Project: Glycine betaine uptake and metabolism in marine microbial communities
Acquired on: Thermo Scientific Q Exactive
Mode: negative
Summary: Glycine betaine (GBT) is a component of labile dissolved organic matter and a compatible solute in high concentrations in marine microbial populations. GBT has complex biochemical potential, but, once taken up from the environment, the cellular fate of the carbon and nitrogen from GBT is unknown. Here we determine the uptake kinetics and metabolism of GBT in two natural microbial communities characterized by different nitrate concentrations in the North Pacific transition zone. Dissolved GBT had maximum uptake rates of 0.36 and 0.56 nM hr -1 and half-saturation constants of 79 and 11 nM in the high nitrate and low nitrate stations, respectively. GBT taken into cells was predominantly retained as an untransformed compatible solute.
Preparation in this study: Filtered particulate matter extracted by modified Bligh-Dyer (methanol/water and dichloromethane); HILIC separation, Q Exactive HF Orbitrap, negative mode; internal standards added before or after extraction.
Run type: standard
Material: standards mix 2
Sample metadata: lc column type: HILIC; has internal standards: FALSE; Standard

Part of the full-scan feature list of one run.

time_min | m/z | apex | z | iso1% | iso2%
5.97 | 124.990 | 2.5e7 | 1 | 2 | 4
5.97 | 94.979 | 4.8e6 | - | - | -
5.98 | 111.019 | 4.3e6 | 1 | 6 | -
6.03 | 369.061 | 4.0e6 | - | - | -
6.03 | 243.062 | 3.6e6 | - | - | -
6.03 | 83.013 | 1.5e6 | - | - | -
6.06 | 103.028 | 2.6e6 | - | - | -
6.09 | 103.039 | 1.6e6 | - | - | -
6.11 | 60.967 | 1.4e6 | - | - | -
6.11 | 61.000 | 1.3e6 | - | - | -
6.12 | 61.017 | 1.6e6 | - | - | -
6.15 | 106.040 | 2.7e7 | 1 | 5 | -
6.15 | 107.035 | 5.4e6 | - | - | -
6.15 | 83.024 | 5.0e6 | - | - | -
6.15 | 109.040 | 3.3e6 | - | - | -
6.15 | 91.029 | 2.8e6 | - | - | -
6.15 | 132.056 | 2.6e6 | - | - | -
6.15 | 82.040 | 2.5e6 | - | - | -
6.15 | 92.024 | 1.7e6 | - | - | -
6.15 | 120.056 | 1.7e6 | - | - | -
6.15 | 82.029 | 1.4e6 | - | - | -
6.15 | 134.035 | 1.3e6 | - | - | -
6.15 | 68.013 | 1.3e6 | - | - | -
6.15 | 60.967 | 1.2e6 | - | - | -
6.15 | 123.055 | 1.1e6 | - | - | -
6.15 | 163.062 | 1.0e6 | - | - | -
6.15 | 136.051 | 1.0e6 | - | - | -
6.15 | 121.051 | 9.7e5 | - | - | -
6.17 | 61.001 | 8.9e5 | - | - | -
6.24 | 60.983 | 1.1e6 | - | - | -
6.27 | 101.023 | 3.5e8 | 1 | 4 | 1
6.30 | 106.040 | 6.4e6 | - | - | -
6.30 | 83.024 | 2.3e6 | - | - | -
6.30 | 124.051 | 1.2e6 | - | - | -
6.30 | 107.035 | 1.2e6 | - | - | -
6.30 | 109.040 | 1.2e6 | - | - | -
6.38 | 73.028 | 1.9e6 | - | - | -
6.38 | 60.983 | 1.3e6 | - | - | -
6.38 | 322.989 | 1.1e6 | - | - | -
6.41 | 106.040 | 3.3e6 | - | - | -
